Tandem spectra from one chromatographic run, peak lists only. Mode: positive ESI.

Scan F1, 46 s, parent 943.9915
143.0727 14
313.1696 17
371.9479 12
596.6367 2
632.4402 13
656.1501 12
708.8113 10
732.7203 6
749.3932 3
760.3003 11
764.9501 4
808.2674 8
811.5431 13
815.5064 8
839.6161 12
846.8839 6
851.4487 15
863.7498 10
882.2929 9
929.9761 8
930.2549 11
943.9995 100

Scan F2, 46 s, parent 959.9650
151.0076 32
492.7191 20
503.8751 17
588.4683 10
641.0984 22
678.7366 12
706.6799 9
726.1058 14
744.8127 26
759.0455 11
763.4005 27
770.4306 20
787.4021 16
795.8646 32
797.2280 19
798.6937 18
848.3945 12
868.8871 10
923.8934 22
924.0203 18
958.0102 18
959.9684 100

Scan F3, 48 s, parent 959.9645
177.0613 15
405.9625 11
469.7514 6
558.9489 15
655.6916 28
678.5706 29
684.6741 20
702.8218 15
726.3732 14
781.9833 29
785.6733 25
795.6287 11
796.5822 8
807.0184 30
811.9277 30
840.2494 36
870.0355 15
894.2962 28
903.5165 17
944.0200 14
958.0070 23
959.9603 100

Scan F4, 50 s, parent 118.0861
107.9008 3
118.0860 100

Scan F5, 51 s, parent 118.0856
95.6642 11
118.0867 100

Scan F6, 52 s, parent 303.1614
111.1155 100
132.0989 26
153.1328 36
173.1182 42
189.0828 25
224.9749 42
253.8984 36

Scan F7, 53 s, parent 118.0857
99.0417 18
118.0859 100

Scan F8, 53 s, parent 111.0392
96.0091 100
106.0360 79

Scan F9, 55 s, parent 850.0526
232.9185 50
245.9350 40
297.9261 61
319.9388 33
433.9661 37
523.9547 41
552.0377 34
567.0568 33
583.9432 37
613.1808 56
627.9878 32
675.9693 39
699.0108 60
749.3160 46
760.0854 46
787.4680 57
807.5995 32
807.9973 100
809.0139 35
809.0747 39
810.0079 34
850.0457 69

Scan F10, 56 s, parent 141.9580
83.0205 89
87.0421 22
97.0634 100
125.1086 38

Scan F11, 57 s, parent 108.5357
90.9237 22
91.9521 26
97.5104 45
98.5110 100
98.8143 13
105.2289 7

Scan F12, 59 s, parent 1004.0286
233.1127 32
380.8177 33
416.8122 27
461.0582 20
528.1951 23
559.9641 20
620.7208 11
657.9583 13
674.1755 24
677.9695 18
736.0378 26
780.7658 22
797.6929 25
798.1197 15
805.9508 20
937.1482 16
943.9896 100
945.0047 14
945.0701 27
945.9992 19
965.4623 13
971.1534 7

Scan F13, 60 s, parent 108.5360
87.0013 59
97.5124 50
98.5112 100

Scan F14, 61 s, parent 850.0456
226.0855 30
246.9150 20
252.9300 36
299.9334 27
328.9622 22
471.9685 39
476.8352 19
523.9595 19
592.6417 31
607.9791 19
655.9764 50
675.9680 21
676.9814 23
678.0112 20
680.2647 27
729.0972 25
747.1358 19
807.9937 100
808.1310 25
808.9878 25
810.0140 23
850.0515 61

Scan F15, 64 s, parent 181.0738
81.0346 52
97.9999 39
109.0645 37
117.9324 35
130.9794 32
136.9592 45
141.9612 46
150.0635 25
157.9737 45
159.9689 100
163.0015 29
163.9368 58
177.9750 33
181.0773 40

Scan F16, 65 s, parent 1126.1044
188.0709 25
189.0691 19
205.0956 100
207.1052 27
249.0597 25
360.9311 28
389.9496 19
454.9405 20
512.9557 19
693.9796 17
789.9637 18
840.9232 20
891.2366 22
922.0131 43
922.0212 15
923.0026 39
923.1069 18
928.4479 17
937.3552 23
1060.5524 20
1078.1171 21
1085.9575 31

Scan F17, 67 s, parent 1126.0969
146.0578 21
159.0939 16
188.0687 27
189.0746 15
204.8570 13
205.0970 100
206.0982 17
321.9224 20
634.9365 14
716.1648 14
725.8852 17
744.0306 15
922.0078 49
922.4607 17
922.5030 14
922.9983 23
937.0143 22
986.9340 17
988.0522 13
995.9727 14
1010.0311 15
1035.1920 13

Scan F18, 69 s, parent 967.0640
212.9274 30
227.0849 43
233.0763 45
251.0366 51
313.2643 42
319.9317 44
338.9778 44
493.9549 40
496.5030 32
566.9622 36
642.9160 35
657.9583 31
767.4474 30
795.5497 55
817.2264 39
875.8908 41
882.0674 34
922.0142 100
923.0127 69
925.1918 32
927.9694 43
962.9933 29

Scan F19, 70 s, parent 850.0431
155.9724 23
227.9244 25
228.8978 31
288.0010 24
366.1313 19
445.0306 26
458.8454 24
473.8358 22
511.9610 21
517.0428 20
583.7606 24
583.9630 25
595.0248 21
615.6791 27
647.9663 21
659.0039 37
675.9761 26
754.5327 22
808.0010 100
809.1142 24
813.2077 26
850.0402 22

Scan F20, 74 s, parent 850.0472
175.9889 43
247.9345 47
249.0626 44
274.9878 46
296.0318 29
319.9319 42
339.9597 38
374.9481 32
431.9396 40
441.2898 34
497.0573 37
516.9077 40
543.9641 41
561.9609 29
606.2748 40
634.1158 40
709.5627 32
726.1000 37
746.4843 34
807.9950 100
809.0202 31
847.4100 38

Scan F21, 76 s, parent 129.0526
98.0156 54
98.5119 100
107.5665 4
111.0456 35

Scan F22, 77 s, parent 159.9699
90.9503 24
98.1337 14
131.9733 30
141.0538 31
141.0892 21
141.9590 100
142.0850 38
159.9668 58

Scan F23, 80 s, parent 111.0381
74.9748 44
87.0020 100
88.0260 15
88.0578 28
88.1100 26
99.0098 59
109.0312 66
111.0393 72

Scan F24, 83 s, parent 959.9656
113.0278 4
249.0814 26
346.9075 22
392.0094 33
400.9671 29
528.9038 16
568.1038 16
649.0400 21
655.0553 28
745.0182 18
795.0062 44
799.5529 16
809.1600 21
867.1703 28
898.0630 25
908.9921 20
948.6919 25
957.9725 25
959.9662 100

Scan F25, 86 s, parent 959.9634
375.0787 40
516.0625 31
533.7884 27
557.8024 27
607.1215 32
651.4374 30
658.9684 23
662.0491 27
735.2668 28
742.9249 24
747.9727 26
760.4144 32
765.0097 29
818.0109 21
830.8823 23
885.9034 30
893.6180 22
939.3160 35
945.9443 26
957.9528 29
957.9981 29
959.9585 100

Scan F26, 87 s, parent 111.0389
87.0069 100
87.8844 58
97.0270 90
98.0038 78
99.0140 82
99.8605 28

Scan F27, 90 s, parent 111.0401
88.0225 100
92.9825 74
97.0242 83
99.0120 79
100.0294 46
100.1209 37
105.0190 72
111.0394 74

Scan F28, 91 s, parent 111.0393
74.9748 69
77.9999 48
88.0261 93
97.0282 73
99.0121 100
105.0150 76

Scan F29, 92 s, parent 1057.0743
115.1021 33
132.1141 100
132.1310 28
136.0697 41
345.0846 35
364.0462 21
387.1910 35
495.8391 35
555.9449 26
565.9736 19
644.8181 40
740.8948 20
747.2881 17
751.0098 28
754.8719 33
824.8083 28
942.9634 23
943.9861 49
944.9985 42
1010.4803 21
1013.9905 34
1037.9191 21

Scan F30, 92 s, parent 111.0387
74.9731 30
87.0033 39
96.0126 52
99.0144 100
99.0596 11
100.0314 50
108.0187 43

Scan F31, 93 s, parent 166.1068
84.9572 62
87.0459 71
102.9695 100
102.9877 88
105.9644 80
120.0773 54
138.9861 57
139.9840 97
148.1193 71
149.0571 75
151.1003 52
156.9597 80

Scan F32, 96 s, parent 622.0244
232.9247 25
257.1206 32
290.2152 23
290.9269 29
345.9271 32
348.9507 26
350.9440 35
372.1317 34
378.1729 31
389.7888 24
392.1906 30
393.9641 43
503.1119 27
540.0071 31
545.6855 28
558.0562 34
561.2071 20
564.8486 43
605.1494 21
614.7970 19
622.0334 100

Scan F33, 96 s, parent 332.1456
114.0956 35
149.0575 100
151.0686 19
197.1380 15
248.9496 17
255.0655 17
285.0771 21
292.9581 28
293.2746 7
297.1684 24
303.0712 6
330.2327 23

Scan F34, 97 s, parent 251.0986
154.9365 62
177.0401 100
232.0730 80
232.9157 92

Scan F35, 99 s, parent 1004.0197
337.1103 32
367.7500 36
449.9006 30
458.1647 42
541.7871 44
546.0618 59
687.0481 38
782.4504 40
782.9343 17
793.0402 34
832.9872 11
872.9346 30
894.8373 36
914.0339 23
922.0509 18
943.9858 100
944.0326 71
944.7653 16
944.9868 41
949.4700 20

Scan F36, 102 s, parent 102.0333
79.0163 100
88.0253 97

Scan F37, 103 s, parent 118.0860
116.9631 21
117.0535 29
117.9693 16
118.0847 100

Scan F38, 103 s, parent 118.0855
115.9954 19
118.0852 100

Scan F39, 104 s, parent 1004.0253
80.9452 33
339.1318 21
396.9846 25
404.8458 13
531.0046 28
545.9179 56
547.0425 43
569.9914 12
678.7053 15
748.5443 34
767.9879 19
776.1685 22
817.2272 33
817.7387 15
893.3514 19
895.1407 17
943.9856 100
944.0446 20
944.9916 60
946.0307 17
961.9827 31
966.0317 21

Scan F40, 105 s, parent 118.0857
118.0861 100
118.1044 21

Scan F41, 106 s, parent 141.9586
97.0301 69
97.0654 100
100.0294 57
102.0376 64
122.9765 30

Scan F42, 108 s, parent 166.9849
120.0817 34
130.9796 27
131.0677 52
133.0834 51
139.0027 39
139.9770 44
144.9622 47
148.9723 37
150.0028 8
151.0970 100
154.9737 62

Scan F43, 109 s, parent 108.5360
87.0033 22
98.5114 100
98.9865 25

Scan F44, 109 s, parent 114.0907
108.5523 30
114.0918 100

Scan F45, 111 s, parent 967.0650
224.9691 37
256.9644 30
267.1558 43
427.1563 39
506.9675 46
508.1409 41
512.3080 100
513.1182 34
545.7089 30
588.9456 34
624.7793 44
682.0187 29
710.7388 34
725.8698 29
794.6254 29
808.8437 37
811.9222 30
842.9370 34
883.6276 38
922.0104 84
922.1053 35
924.1469 30

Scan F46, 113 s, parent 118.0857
118.0384 25
118.0850 100

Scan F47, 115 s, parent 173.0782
95.0586 14
150.0224 69
155.0677 64
173.0795 100

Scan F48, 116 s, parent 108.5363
88.5061 37
89.9596 35
98.5131 100

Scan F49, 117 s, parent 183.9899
84.9590 33
97.9689 23
107.0868 25
113.9631 57
121.0421 20
123.0766 27
125.0598 21
125.9886 34
127.9846 21
131.9802 22
141.0846 23
141.9590 100
142.9538 25
151.0735 21
151.9569 21
156.1116 24
157.1391 27
159.9677 75
162.0066 38
165.0103 21
166.0923 25
177.9274 28

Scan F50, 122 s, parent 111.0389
79.0180 14
87.0033 100
99.0121 32

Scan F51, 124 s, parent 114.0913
113.0956 30
114.0919 100

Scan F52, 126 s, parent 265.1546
97.0616 39
120.0809 100
121.0684 40
141.0870 39
159.1191 44
166.0822 27
209.0958 26
210.0685 51
211.1244 32
219.0660 34
221.1570 32
222.9047 27
224.0935 35
236.0757 36

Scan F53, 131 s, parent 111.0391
87.0033 100
90.9503 41
96.0107 22
97.0304 54
99.0126 34
100.8783 18

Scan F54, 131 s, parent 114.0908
102.5282 45
114.0889 100

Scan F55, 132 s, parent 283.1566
133.0879 100
136.0767 42
163.0701 67
185.1508 59
202.9779 37
262.0530 40
265.1412 59
266.2532 45
266.9089 38

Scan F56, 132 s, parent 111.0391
74.9731 43
79.0162 88
87.0069 99
88.0485 46
96.0126 88
99.0103 100

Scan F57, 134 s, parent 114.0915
113.0237 23
113.1125 21
114.0909 100
114.1105 27

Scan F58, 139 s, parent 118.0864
100.0275 35
118.0863 100

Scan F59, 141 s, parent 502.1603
84.0891 70
129.0980 35
171.1102 41
189.7999 32
201.1328 44
225.0676 31
225.1212 39
240.1431 32
243.0786 35
257.0984 45
267.1299 38
283.1505 42
286.0380 30
317.0819 32
364.0920 40
390.8416 37
441.1898 31
483.1858 37
484.9485 34
494.6848 33
499.2183 33
502.1654 100

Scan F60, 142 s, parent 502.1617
167.0904 44
183.1169 34
192.0412 54
194.0852 44
231.0929 36
237.0417 35
237.0938 47
241.1422 37
243.1220 53
245.1472 45
283.1538 39
302.1031 30
323.6979 37
327.0615 46
337.1725 48
381.1751 44
387.1873 35
388.9652 35
452.0918 55
454.0509 49
500.2324 41
502.1567 100

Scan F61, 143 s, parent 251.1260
84.9627 27
86.0971 19
101.1260 10
104.9173 11
111.0465 17
117.0857 27
146.0556 25
151.0760 19
155.0723 22
159.0889 15
165.9514 19
171.0998 29
173.0829 32
175.0356 18
177.0957 27
209.1359 16
217.1080 63
217.1575 29
218.1077 26
220.0025 15
235.0535 18
251.1259 100

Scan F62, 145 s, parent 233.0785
87.1016 51
98.0984 41
139.0800 42
157.0844 100
160.9877 33
179.0083 39
183.0847 10
195.9147 38
207.0597 32
222.0819 57
233.0796 36

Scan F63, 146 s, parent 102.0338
82.9826 100
88.0224 55
97.0302 63

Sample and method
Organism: Homo sapiens
Acquired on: maXis
This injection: treatment: common beauty products applied; clinical group: healthy; time: week 5.5; method: C18 positive ESI, maXis Q-TOF; material: skin swab, Foot
Title: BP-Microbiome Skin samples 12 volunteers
